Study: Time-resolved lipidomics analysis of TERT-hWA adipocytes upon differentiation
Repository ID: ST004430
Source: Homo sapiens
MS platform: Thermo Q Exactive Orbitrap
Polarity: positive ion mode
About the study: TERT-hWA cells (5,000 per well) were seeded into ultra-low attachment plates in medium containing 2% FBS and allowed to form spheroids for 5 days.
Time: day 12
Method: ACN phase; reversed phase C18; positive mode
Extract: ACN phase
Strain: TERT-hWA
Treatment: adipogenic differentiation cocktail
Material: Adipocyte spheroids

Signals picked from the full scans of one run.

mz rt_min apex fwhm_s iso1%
780.520 9.50 1.0e5 11 -
735.463 9.50 7.9e4 11 -
297.185 9.50 7.8e4 11 -
565.388 9.50 7.3e4 11 -
641.838 9.50 5.2e4 298 -
806.493 9.50 4.5e4 11 -
752.791 9.50 4.2e4 43 -
295.116 9.50 3.7e4 138 -
476.906 9.50 3.0e4 40 -
538.800 9.50 3.0e4 21 -
820.779 9.50 2.9e4 37 -
460.307 9.50 2.6e4 16 -
640.588 9.55 6.5e4 19 -
728.267 9.55 6.4e4 11 -
359.241 9.55 4.5e4 98 -
709.826 9.55 4.2e4 53 -
257.100 9.55 3.5e4 24 -
253.142 9.55 3.4e4 296 -
273.139 9.55 3.4e4 88 -
311.184 9.55 3.2e4 19 -
309.131 9.55 3.1e4 24 -
583.880 9.59 7.3e4 285 -
896.798 9.59 6.2e4 48 -
690.542 9.59 5.7e4 27 -
818.782 9.59 5.6e4 312 -
299.147 9.59 4.7e4 280 -
776.807 9.59 3.7e4 51 -
766.779 9.59 3.6e4 48 -
281.136 9.59 3.1e4 24 -
838.839 9.64 8.4e4 272 -
431.918 9.64 7.3e4 307 -
694.833 9.64 5.6e4 301 -
651.867 9.64 5.1e4 296 -
349.060 9.64 4.6e4 223 -
399.178 9.64 4.4e4 218 -
719.855 9.64 4.2e4 53 -
369.189 9.64 3.9e4 56 -
468.891 9.64 3.6e4 56 -
286.274 9.64 3.4e4 117 -
322.296 9.64 3.1e4 13 -
402.825 9.64 3.1e4 56 -
283.152 9.68 4.5e4 204 -
385.184 9.68 4.0e4 210 -
339.142 9.68 3.8e4 218 -
748.529 9.77 1.3e5 16 -
916.525 9.81 4.9e4 19 -
268.176 9.81 4.4e4 283 -
310.223 9.81 3.9e4 239 -
310.913 9.81 3.8e4 61 -
280.248 9.81 3.2e4 40 -
896.604 9.86 1.1e5 16 -
834.600 9.86 1.0e5 24 51
964.589 9.86 6.0e4 16 -
818.587 9.86 4.9e4 13 -
299.258 9.86 4.1e4 204 -
781.644 9.86 4.0e4 32 -
267.232 9.86 3.7e4 24 -
740.044 9.90 1.4e5 19 -
793.545 9.90 1.3e5 24 -
1026.484 9.90 1.3e5 19 46
738.715 9.90 1.3e5 22 -
789.029 9.90 1.2e5 13 -
759.627 9.90 1.2e5 19 -
779.544 9.90 1.1e5 14 57
852.502 9.90 1.0e5 16 -
880.482 9.90 9.8e4 24 60
838.499 9.90 9.3e4 22 -
738.702 9.90 8.6e4 13 -
776.604 9.90 8.3e4 16 -
744.493 9.90 7.4e4 11 -
948.466 9.90 6.4e4 19 -
872.537 9.90 6.1e4 16 -
1094.471 9.90 5.4e4 25 -
771.092 9.90 5.1e4 13 -
857.018 9.90 5.0e4 11 -
1162.458 9.90 4.9e4 11 -
271.227 9.90 3.9e4 81 -
830.566 9.95 1.2e5 22 62
746.592 9.95 1.0e5 16 -
1120.812 9.95 7.4e4 11 -
874.487 9.95 7.2e4 19 -
742.029 9.95 6.7e4 11 -
376.233 9.95 4.9e4 318 -
283.190 9.95 4.4e4 54 -
360.238 9.95 4.4e4 280 -
732.448 9.99 1.3e5 24 -
760.485 9.99 1.2e5 14 -
792.550 9.99 1.1e5 16 -
1016.454 9.99 8.0e4 19 -
828.472 9.99 7.1e4 16 -
796.523 9.99 5.4e4 30 -
400.233 9.99 5.1e4 65 -
896.462 9.99 4.7e4 11 -
309.283 9.99 4.0e4 49 -
729.592 10.04 7.7e4 22 -
352.233 10.04 6.5e4 27 -
778.995 10.04 6.4e4 11 -
1074.411 10.04 5.4e4 14 -
664.492 10.04 5.2e4 11 -
688.521 10.04 3.7e4 22 -
788.522 10.08 1.4e5 22 45
938.431 10.08 9.7e4 16 -
393.288 10.08 7.8e4 98 -
732.679 10.08 5.9e4 22 -
517.426 10.08 5.5e4 41 -
390.249 10.08 4.6e4 425 -
792.427 10.13 7.9e4 14 -
402.358 10.13 5.6e4 658 -
364.234 10.13 5.5e4 568 -
455.313 10.13 4.1e4 25 -
330.170 10.13 3.5e4 19 -
700.572 10.18 7.7e4 11 -
420.260 10.18 4.6e4 237 -
385.235 10.18 4.4e4 16 -
283.152 10.18 4.2e4 38 -
385.154 10.18 4.2e4 14 -
373.139 10.18 4.0e4 19 -
408.311 10.18 3.8e4 14 -
406.244 10.18 3.8e4 19 -
456.230 10.22 5.3e4 41 -
774.542 10.22 5.3e4 11 -
470.421 10.22 4.6e4 16 -
450.321 10.22 4.3e4 19 -
480.353 10.22 3.8e4 33 -
293.173 10.27 5.0e4 318 -
514.876 10.27 4.7e4 14 -
616.817 10.27 4.3e4 11 -
404.265 10.27 4.0e4 22 -
896.796 10.27 3.7e4 11 -
406.329 10.27 3.5e4 25 -
583.880 10.31 6.6e4 14 -
828.811 10.31 6.0e4 11 -
344.866 10.31 5.7e4 22 -
269.074 10.31 4.6e4 30 -
327.142 10.31 4.3e4 30 -
573.850 10.31 4.2e4 14 -
748.527 10.36 1.4e5 13 52
553.422 10.36 6.9e4 35 -
462.147 10.36 4.6e4 27 -
300.181 10.36 4.4e4 16 -
380.280 10.36 4.3e4 25 -
499.905 10.36 4.3e4 14 -
651.866 10.36 4.2e4 19 -
328.248 10.36 3.3e4 33 -
698.515 10.45 8.9e4 19 -
778.072 10.45 8.2e4 16 -
335.221 10.45 5.5e4 224 -
409.234 10.45 4.2e4 16 -
1047.548 10.49 1.6e5 22 53
736.607 10.49 1.6e5 16 49
775.094 10.49 1.5e5 14 -
685.551 10.49 1.3e5 65 50
901.542 10.49 1.3e5 27 45
877.576 10.49 1.1e5 16 75
859.561 10.49 8.9e4 16 -
1115.534 10.49 8.8e4 33 60
764.101 10.49 8.6e4 11 -
705.238 10.49 7.0e4 22 -
336.238 10.49 4.8e4 38 -
422.384 10.49 4.8e4 30 -
562.542 10.49 4.4e4 11 -
541.451 10.49 4.2e4 113 -
286.201 10.49 4.1e4 35 -
753.502 10.54 1.5e5 22 -
1151.895 10.54 1.2e5 14 93
753.482 10.54 1.1e5 19 -
895.548 10.54 1.0e5 19 -
490.426 10.54 1.0e5 14 -
969.530 10.54 1.0e5 30 -
775.521 10.54 8.2e4 16 -
775.535 10.54 7.2e4 16 -
518.458 10.54 5.6e4 11 -
359.254 10.54 5.5e4 38 -
306.191 10.54 5.3e4 299 -
268.175 10.54 4.3e4 33 -
513.371 10.58 1.3e5 14 -
873.567 10.58 1.1e5 25 -
268.154 10.58 6.9e4 41 -
1037.519 10.58 6.7e4 16 -
739.229 10.58 5.9e4 19 -
328.321 10.58 5.9e4 260 -
316.248 10.58 4.8e4 35 -
720.555 10.63 1.5e5 41 52
492.442 10.63 1.0e5 11 -
531.441 10.63 7.3e4 35 -
391.108 10.63 6.2e4 184 -
734.217 10.63 6.0e4 19 -
773.220 10.63 5.1e4 14 -
327.381 10.63 4.0e4 27 -
743.578 10.67 1.5e5 44 -
744.494 10.67 1.1e5 14 -
414.313 10.67 6.0e4 41 -
746.511 10.72 1.6e5 14 44
774.254 10.72 1.2e5 16 -
561.449 10.72 1.2e5 19 -
775.256 10.72 1.1e5 11 -
772.525 10.72 9.0e4 24 -
776.249 10.72 6.7e4 11 -
690.543 10.72 6.2e4 22 -
717.591 10.72 5.9e4 25 -
308.207 10.72 4.0e4 22 -
794.607 10.76 9.3e4 38 -
745.494 10.81 1.5e5 16 -
777.566 10.81 1.3e5 16 -
753.423 10.81 1.3e5 14 -
824.523 10.81 1.1e5 19 -
786.463 10.81 9.3e4 14 -
854.449 10.81 7.8e4 11 -
377.327 10.81 5.2e4 159 -
541.451 10.81 4.7e4 186 -
259.153 10.81 3.8e4 27 -
663.408 10.86 1.3e5 11 -
663.501 10.86 1.2e5 11 -
796.526 10.86 9.4e4 14 -
767.627 10.86 7.0e4 19 -
420.260 10.86 5.3e4 173 -
963.587 10.86 5.0e4 11 -
557.446 10.86 4.8e4 98 -
288.922 10.86 4.3e4 30 -
489.394 10.90 7.1e4 16 -
580.494 10.90 6.9e4 14 -
270.316 10.90 5.3e4 27 -
281.165 10.90 5.2e4 22 -
585.450 10.95 1.1e5 19 60
608.526 10.95 1.0e5 22 -
670.152 10.95 8.7e4 11 -
494.830 10.95 7.9e4 359 -
668.620 10.95 6.2e4 27 -
794.569 10.95 5.5e4 24 -
330.170 10.95 3.7e4 19 -
834.600 10.99 1.4e5 24 63
513.372 10.99 4.9e4 91 -
769.593 10.99 4.8e4 38 -
299.258 10.99 3.7e4 19 -
740.557 11.04 7.3e4 30 -
400.903 11.04 4.0e4 35 -
974.817 11.04 3.7e4 16 -
284.186 11.08 4.2e4 236 -
1073.310 11.17 1.0e5 11 -
630.805 11.17 4.4e4 30 -
518.516 11.22 6.6e4 19 -
455.314 11.22 3.5e4 19 -
560.472 11.26 1.1e5 16 -
553.370 11.26 6.8e4 11 -
876.570 11.26 6.5e4 27 -
390.249 11.26 4.1e4 37 -
373.070 11.26 3.8e4 46 -
560.502 11.31 1.3e5 13 -
766.536 11.31 1.1e5 16 -
538.520 11.31 1.1e5 11 -
730.575 11.31 7.6e4 48 -
304.212 11.31 5.2e4 145 -
760.658 11.35 1.5e5 29 49
840.527 11.35 5.6e4 24 -
760.493 11.35 4.9e4 16 -
918.544 11.40 9.4e4 24 56
986.530 11.40 5.8e4 21 -
462.147 11.40 4.5e4 54 -
560.424 11.40 4.0e4 29 -
332.999 11.40 3.5e4 32 -
836.617 11.44 1.6e5 27 54
830.491 11.44 1.0e5 16 -
798.541 11.44 9.1e4 24 56
898.478 11.44 5.1e4 11 -
452.338 11.44 4.1e4 40 -
480.354 11.44 3.8e4 43 -
286.274 11.44 3.6e4 81 -
688.528 11.49 1.6e5 19 50
812.519 11.49 5.7e4 11 -
407.283 11.49 5.4e4 54 -
350.218 11.49 5.3e4 316 -
431.238 11.49 3.8e4 32 -
406.330 11.49 3.7e4 51 -
320.244 11.49 3.4e4 37 -
790.534 11.53 1.3e5 13 40
794.570 11.53 8.1e4 13 56
450.322 11.53 3.5e4 37 -
300.254 11.57 4.5e4 27 -
294.264 11.57 4.0e4 21 -
297.131 11.57 3.7e4 27 -
299.258 11.57 3.6e4 21 -
318.228 11.62 5.5e4 471 -
310.223 11.62 4.6e4 108 -
271.227 11.62 3.9e4 61 -
738.624 11.66 8.1e4 13 -
296.244 11.66 4.6e4 164 -
329.230 11.66 4.5e4 51 -
399.251 11.66 4.0e4 43 -
455.314 11.66 3.8e4 21 -
309.131 11.66 3.7e4 38 -
302.233 11.71 3.8e4 54 -
283.191 11.71 3.7e4 21 -
297.169 11.75 3.4e4 27 -
562.818 11.80 5.9e4 244 -
312.253 11.80 4.5e4 188 -
698.793 11.80 4.1e4 116 -
309.168 11.80 3.8e4 21 -
444.287 11.80 3.3e4 27 -
748.586 11.84 6.3e4 43 -
537.502 11.89 6.3e4 11 -
400.828 11.89 3.9e4 16 -
596.610 11.93 9.0e4 16 -
949.796 11.93 7.0e4 13 76
336.238 11.93 4.0e4 37 -
326.254 11.93 3.9e4 62 -
627.217 11.98 4.0e4 48 -
277.142 11.98 3.5e4 35 -
283.176 11.98 3.3e4 24 -
712.235 12.02 1.4e5 13 68
532.531 12.02 7.7e4 21 -
708.821 12.02 5.1e4 225 -
373.140 12.02 5.1e4 263 -
342.301 12.02 4.1e4 156 -
327.382 12.02 3.9e4 65 -
770.607 12.07 1.3e5 40 55
750.539 12.07 6.5e4 11 -
800.617 12.07 5.6e4 40 -
306.192 12.07 4.3e4 148 -
288.922 12.07 3.9e4 64 -
615.497 12.11 1.5e5 13 -
610.542 12.11 8.8e4 13 -
462.147 12.11 4.6e4 102 -
776.808 12.11 4.3e4 27 -
276.181 12.11 4.0e4 102 -
346.032 12.11 3.8e4 65 -
366.264 12.11 3.7e4 27 -
774.601 12.16 1.5e5 46 -
770.570 12.16 7.0e4 13 -
474.489 12.16 6.7e4 21 -
415.186 12.16 4.2e4 161 -
746.509 12.20 1.4e5 19 44
605.455 12.20 8.5e4 11 -
774.545 12.20 4.9e4 11 -
281.136 12.20 4.1e4 24 -
717.388 12.24 8.0e4 11 -
563.466 12.24 7.2e4 13 -
778.575 12.24 5.0e4 13 -
360.311 12.24 4.3e4 100 -
309.284 12.29 4.4e4 38 -
730.539 12.29 3.7e4 22 -
641.513 12.33 1.3e5 13 -
636.557 12.33 8.4e4 16 -
766.575 12.33 5.2e4 38 -
320.244 12.33 3.9e4 19 -
404.265 12.38 3.4e4 16 -
772.622 12.42 1.1e5 49 48
470.813 12.51 4.0e4 35 -
279.180 12.51 3.2e4 30 -
283.116 12.56 4.0e4 41 -
406.330 12.56 3.9e4 54 -
770.570 12.60 7.4e4 16 -
640.835 12.60 6.2e4 274 -
630.806 12.60 4.7e4 196 -
476.906 12.60 3.6e4 33 -
322.296 12.60 3.4e4 25 -
421.889 12.60 3.3e4 11 -
814.633 12.65 1.5e5 46 54
570.438 12.65 4.1e4 14 -
284.994 12.65 3.8e4 38 -
785.654 12.70 1.4e5 57 50
551.552 12.70 5.5e4 11 -
257.100 12.70 4.2e4 89 -
325.200 12.70 4.0e4 92 -
720.591 12.78 9.4e4 46 45
390.249 12.78 4.1e4 57 -
404.265 12.78 4.0e4 24 -
326.269 12.78 3.7e4 22 -
346.010 12.78 3.2e4 35 -
610.541 12.83 8.1e4 11 -
631.492 12.83 3.6e4 11 -
582.864 12.83 3.4e4 33 -
343.173 12.88 3.9e4 27 -
265.143 12.88 3.8e4 132 -
803.545 12.88 3.8e4 84 -
768.553 12.92 4.7e4 11 -
628.194 12.92 3.7e4 14 -
285.243 12.92 3.7e4 14 -
488.504 12.97 6.9e4 22 -
810.600 13.01 8.9e4 43 -
330.264 13.06 3.7e4 62 -
419.352 13.15 1.2e5 16 -
943.737 13.15 1.1e5 21 60
590.552 13.15 8.3e4 13 -
492.442 13.15 4.9e4 13 -
393.288 13.15 4.0e4 59 -
954.756 13.15 3.6e4 30 -
316.176 13.15 3.5e4 49 -
759.639 13.19 6.8e4 30 -
776.806 13.19 5.4e4 62 -
763.604 13.19 4.6e4 32 -
302.233 13.19 4.6e4 22 -
845.800 13.19 4.5e4 38 -
489.877 13.19 4.2e4 32 -
582.863 13.19 4.0e4 53 -
336.238 13.19 4.0e4 40 -
786.254 13.24 9.9e4 11 77
400.903 13.24 5.4e4 153 -
366.264 13.24 4.4e4 35 -
754.576 13.28 7.5e4 24 -
820.779 13.28 5.3e4 727 -
